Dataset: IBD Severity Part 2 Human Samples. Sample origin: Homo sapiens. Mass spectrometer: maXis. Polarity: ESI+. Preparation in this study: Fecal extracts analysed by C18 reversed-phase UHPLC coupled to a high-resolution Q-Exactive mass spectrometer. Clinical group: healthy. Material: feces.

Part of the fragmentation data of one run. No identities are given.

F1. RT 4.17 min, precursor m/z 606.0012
n|m/z|intensità
1|133.0860|26
2|177.1139|9
3|303.1707|9
4|349.1815|8
5|462.2037|15
6|463.1999|15
7|481.2812|8
8|569.3152|10
9|587.2868|30
10|589.3079|9
11|591.3162|11
12|603.9887|52
13|604.3170|17
14|605.9933|100

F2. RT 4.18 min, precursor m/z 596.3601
n|m/z|intensità
1|343.1654|48
2|344.1714|100
3|345.1762|66
4|346.1803|10
5|468.2478|18
6|469.2545|17
7|470.2639|49
8|471.2696|15
9|593.3303|30
10|594.3346|9
11|596.3528|13

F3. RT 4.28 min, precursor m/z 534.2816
n|m/z|intensità
1|393.2090|10
2|411.2174|53
3|412.2247|11
4|429.2299|93
5|430.2371|23
6|447.2436|100
7|448.2439|28
8|465.2527|85
9|466.2556|23
10|483.2625|66
11|484.2635|21
12|493.2468|7
13|501.2744|8
14|511.2605|16

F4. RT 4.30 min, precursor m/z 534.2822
n|m/z|intensità
1|393.2067|8
2|411.2211|31
3|412.2236|11
4|429.2321|81
5|430.2350|34
6|447.2414|100
7|448.2433|35
8|449.2533|7
9|465.2510|85
10|466.2528|24
11|483.2637|60
12|484.2662|11
13|511.2518|13
14|512.2593|7

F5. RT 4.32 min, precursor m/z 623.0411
n|m/z|intensità
1|331.9514|11
2|351.9604|5
3|393.9717|15
4|413.9795|6
5|415.9725|12
6|455.9876|15
7|475.9944|19
8|477.9891|33
9|540.0074|83
10|541.0129|9
11|558.0145|30
12|623.0318|100

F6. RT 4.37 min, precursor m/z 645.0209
n|m/z|intensità
1|90.9790|43
2|133.0845|51
3|166.0849|60
4|303.1662|50
5|379.8416|44
6|385.9149|47
7|393.1652|56
8|493.1907|52
9|523.1974|63
10|560.8661|44
11|591.3170|43
12|603.0286|70
13|645.0187|100

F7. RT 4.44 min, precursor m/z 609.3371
n|m/z|intensità
1|124.0759|7
2|180.1017|100
3|181.1048|13
4|182.0817|4
5|287.1413|4
6|301.1514|4
7|303.1700|72
8|304.1722|16
9|317.1497|3
10|358.1856|3
11|464.2136|4
12|484.2445|8

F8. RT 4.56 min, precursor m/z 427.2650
n|m/z|intensità
1|119.0851|5
2|167.1038|3
3|175.1472|4
4|213.1628|7
5|241.1951|4
6|319.2403|5
7|337.2530|10
8|355.2624|100
9|356.2654|28
10|357.2727|4
11|373.2735|13
12|393.2144|4
13|411.2211|9
14|427.2688|8

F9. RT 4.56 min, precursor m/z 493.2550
n|m/z|intensità
1|393.2130|16
2|411.2230|66
3|412.2285|9
4|429.2295|64
5|430.2296|13
6|431.2755|21
7|432.2792|9
8|435.2535|11
9|447.2425|100
10|448.2453|26
11|465.2523|87
12|466.2552|15
13|483.2636|32
14|484.2665|25

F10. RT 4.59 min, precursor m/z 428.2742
n|m/z|intensità
1|147.1161|6
2|159.1158|6
3|175.1472|5
4|195.1402|5
5|213.1640|9
6|241.1973|5
7|337.2549|11
8|338.2563|9
9|355.2628|100
10|356.2643|22
11|373.2750|12
12|374.2757|5
13|393.1977|4
14|428.2698|15

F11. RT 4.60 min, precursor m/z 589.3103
n|m/z|intensità
1|299.1396|9
2|343.1641|27
3|344.1674|7
4|346.1892|8
5|348.2074|18
6|349.2105|7
7|392.1995|9
8|406.2115|14
9|421.2353|16
10|464.2179|100
11|465.2244|92
12|466.2329|70
13|467.2386|18
14|589.3022|24

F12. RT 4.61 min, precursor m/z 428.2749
n|m/z|intensità
1|159.1141|10
2|162.0883|12
3|185.1286|12
4|207.1375|13
5|213.1658|21
6|264.0812|11
7|337.2498|24
8|343.1709|12
9|353.2404|10
10|355.2650|100
11|356.2636|26
12|373.2715|13
13|411.2247|14
14|428.2690|55

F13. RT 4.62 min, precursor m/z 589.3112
n|m/z|intensità
1|299.1411|13
2|333.1827|6
3|343.1646|24
4|344.1671|6
5|346.1922|15
6|348.2071|28
7|392.1969|15
8|405.2076|8
9|406.2120|22
10|421.2358|21
11|464.2188|100
12|465.2239|79
13|466.2319|55
14|467.2370|12

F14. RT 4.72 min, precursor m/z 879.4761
n|m/z|intensità
1|462.2156|7
2|585.2947|5
3|589.0052|5
4|613.2897|6
5|631.3110|27
6|632.3074|6
7|633.3181|7
8|755.3862|8
9|875.5797|5
10|879.4645|100

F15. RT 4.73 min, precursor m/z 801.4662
n|m/z|intensità
1|148.1109|12
2|180.1012|19
3|209.1299|5
4|291.1648|12
5|303.1692|91
6|304.1721|10
7|374.2069|14
8|387.2196|10
9|499.2901|36
10|500.2920|13
11|511.2918|100
12|512.2951|31
13|676.3775|9
14|741.3507|5

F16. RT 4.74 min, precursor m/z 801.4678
n|m/z|intensità
1|180.1012|15
2|209.1315|10
3|291.1653|17
4|303.1686|100
5|304.1731|24
6|374.2041|24
7|387.2138|18
8|388.2187|10
9|499.2919|28
10|500.2981|10
11|511.2905|88
12|512.2931|32
13|676.3691|16
14|677.3839|7

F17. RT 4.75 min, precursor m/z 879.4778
n|m/z|intensità
1|525.1270|15
2|586.2750|14
3|630.2655|18
4|631.3160|100
5|632.3108|31
6|695.8463|15
7|755.3827|37
8|756.3868|19
9|757.3997|18

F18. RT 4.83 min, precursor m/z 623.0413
n|m/z|intensità
1|331.9524|7
2|351.9581|8
3|353.9586|5
4|393.9691|13
5|413.9767|11
6|415.9734|18
7|455.9874|13
8|457.9809|7
9|475.9909|15
10|477.9905|32
11|540.0055|100
12|541.0103|8
13|558.0153|33
14|559.0226|6

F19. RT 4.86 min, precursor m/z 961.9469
n|m/z|intensità
1|218.1219|34
2|458.3833|30
3|593.3508|35
4|866.1028|29
5|883.4649|31
6|961.9427|100

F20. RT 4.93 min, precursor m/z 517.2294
n|m/z|intensità
1|130.9997|7
2|135.0950|5
3|142.9374|100
4|144.9341|7
5|161.1294|7
6|193.0465|6
7|417.2268|6
8|419.2481|8
9|427.2161|6
10|449.2556|6
11|452.2559|5
12|515.3284|6
13|517.2225|14

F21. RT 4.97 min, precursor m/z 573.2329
n|m/z|intensità
1|80.9472|5
2|99.9903|5
3|142.9390|8
4|166.0857|7
5|180.1014|8
6|329.0829|5
7|404.1542|5
8|448.1343|23
9|448.2745|5
10|449.1443|100
11|450.1528|50
12|451.1526|22
13|456.1519|5

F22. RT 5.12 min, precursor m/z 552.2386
n|m/z|intensità
1|201.1654|10
2|395.2261|54
3|396.2266|28
4|413.2356|100
5|414.2395|19
6|431.2600|21
7|432.2438|11
8|493.1922|85
9|494.1995|27
10|511.2011|77
11|512.2056|11
12|512.2211|13
13|529.2171|51
14|530.2144|13

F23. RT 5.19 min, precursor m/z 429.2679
n|m/z|intensità
1|193.0996|9
2|429.2638|100

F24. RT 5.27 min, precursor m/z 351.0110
n|m/z|intensità
1|91.0542|31
2|119.0846|30
3|229.2357|8
4|256.2644|59
5|257.2673|8
6|303.0930|4
7|348.3261|100
8|349.1891|8
9|349.3300|32

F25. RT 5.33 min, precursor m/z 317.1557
n|m/z|intensità
1|124.0754|11
2|138.0918|7
3|166.0890|5
4|180.1017|100
5|181.1048|14
6|204.0317|13
7|205.0384|3
8|206.0487|17
9|222.0436|16
10|223.0480|4
11|224.0607|16
12|240.0526|12
13|242.0691|12
14|258.0656|7

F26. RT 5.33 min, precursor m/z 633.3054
n|m/z|intensità
1|180.1003|26
2|329.1180|57
3|331.1350|21
4|347.1270|100
5|348.1296|36
6|349.1435|56
7|359.1253|22
8|365.1392|88
9|367.1552|60
10|454.2016|63
11|508.2124|50
12|509.2202|22
13|510.2276|34
14|631.2792|42

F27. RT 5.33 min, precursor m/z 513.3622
n|m/z|intensità
1|124.0731|8
2|180.1016|100
3|303.1687|11
4|329.1174|8
5|331.1395|8
6|347.1285|30
7|349.1440|20
8|365.1386|16
9|367.1558|15
10|413.2382|13
11|431.2461|19
12|449.2624|17
13|467.2666|7
14|513.3546|64

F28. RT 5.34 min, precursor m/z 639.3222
n|m/z|intensità
1|180.1007|23
2|212.0675|12
3|224.0651|42
4|313.1513|11
5|335.1347|100
6|336.1373|15
7|337.1522|36
8|347.1325|30
9|348.1349|12
10|387.1271|16
11|389.1431|11
12|512.2285|22
13|619.3054|23
14|637.2933|18

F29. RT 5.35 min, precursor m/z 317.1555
n|m/z|intensità
1|124.0760|15
2|138.0908|6
3|180.1014|100
4|181.1042|8
5|204.0320|14
6|206.0493|10
7|222.0421|11
8|224.0598|9
9|240.0532|20
10|241.0566|3
11|242.0699|5
12|303.1700|4

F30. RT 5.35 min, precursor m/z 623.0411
n|m/z|intensità
1|202.0830|5
2|289.9466|6
3|331.9535|10
4|351.9587|6
5|393.9700|16
6|413.9770|12
7|415.9705|8
8|455.9875|13
9|457.9781|6
10|475.9951|16
11|477.9883|34
12|540.0068|100
13|541.0085|10
14|558.0159|32
